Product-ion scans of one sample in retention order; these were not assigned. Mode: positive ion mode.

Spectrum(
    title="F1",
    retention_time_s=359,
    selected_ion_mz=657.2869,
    mz=[241.2156,352.1042,469.1826,470.1953,483.1951,511.2438,556.2200,557.2275,583.2286,639.4521],
    intensity=[52,42,44,46,46,43,100,43,56,59]
)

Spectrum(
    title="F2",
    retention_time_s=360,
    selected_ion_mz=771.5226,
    mz=[120.0838,158.0152,212.1092,495.7047,496.2365,569.1061,698.0695,712.1909,744.3074,751.4047],
    intensity=[86,100,74,74,72,71,77,78,77,71]
)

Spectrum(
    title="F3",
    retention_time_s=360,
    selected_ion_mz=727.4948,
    mz=[178.1349,275.0521,292.8961,395.0891,505.2084,507.2255,569.2485,639.3745,723.4734,725.3307],
    intensity=[40,40,40,61,47,67,43,40,100,42]
)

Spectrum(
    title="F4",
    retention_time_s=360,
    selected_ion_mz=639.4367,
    mz=[371.1629,493.2549,501.2327,510.2197,537.2330,538.2542,541.2294,554.2537,556.2180,581.2316],
    intensity=[63,68,73,59,100,69,59,69,63,72]
)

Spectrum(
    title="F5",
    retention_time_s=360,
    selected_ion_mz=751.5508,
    mz=[196.0035,231.0479,279.1000,360.1718,424.2150,441.7070,549.6612,626.7603,702.2932,749.5046],
    intensity=[11,11,11,11,10,10,12,11,11,100]
)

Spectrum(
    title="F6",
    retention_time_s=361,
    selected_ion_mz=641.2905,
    mz=[491.2051,492.2107,501.2301,519.2382,536.2318,554.2508,570.2355,605.2275,623.2575,639.4074],
    intensity=[22,9,9,14,13,9,8,9,9,100]
)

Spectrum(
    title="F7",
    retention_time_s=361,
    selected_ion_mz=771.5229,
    mz=[158.9650,218.9642,339.1913,347.2217,373.2252,438.1425,501.1439,565.2059,635.1548,769.4589],
    intensity=[100,64,52,53,69,53,63,55,64,54]
)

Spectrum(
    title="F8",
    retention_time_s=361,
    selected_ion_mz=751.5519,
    mz=[198.1495,236.0638,285.1212,457.6689,508.2531,508.3114,566.7020,597.2262,711.3209,749.5004],
    intensity=[11,11,11,13,10,11,11,12,10,100]
)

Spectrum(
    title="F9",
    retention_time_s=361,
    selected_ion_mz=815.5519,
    mz=[139.1150,271.1581,317.2072,490.1949,622.9852,655.4075,694.7089,752.5442,786.2811,811.5134],
    intensity=[92,77,85,83,79,100,83,79,77,100]
)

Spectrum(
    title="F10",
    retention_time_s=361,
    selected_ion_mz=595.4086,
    mz=[179.1672,221.1400,265.1613,287.1513,337.2002,428.6542,463.2165,483.4980,547.3545,549.2700],
    intensity=[72,74,81,68,83,71,68,87,68,100]
)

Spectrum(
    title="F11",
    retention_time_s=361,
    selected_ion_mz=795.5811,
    mz=[203.0770,296.0898,313.1721,371.1825,403.1352,663.2368,663.7289,724.8408,754.2288,793.5298],
    intensity=[32,34,33,34,36,32,32,33,32,100]
)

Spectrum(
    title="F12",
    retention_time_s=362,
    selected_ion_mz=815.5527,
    mz=[148.0863,153.1348,196.1345,199.0890,291.1445,397.1986,408.1293,434.0482,450.1801,560.7569],
    intensity=[71,71,73,77,68,100,68,75,77,71]
)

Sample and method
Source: Cyanobacteria
Instrument: maXis
Preparation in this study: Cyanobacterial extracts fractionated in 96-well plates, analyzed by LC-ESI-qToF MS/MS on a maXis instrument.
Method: LC-ESI-qToF MS/MS, maXis
Title: Cyanobacteria
Repository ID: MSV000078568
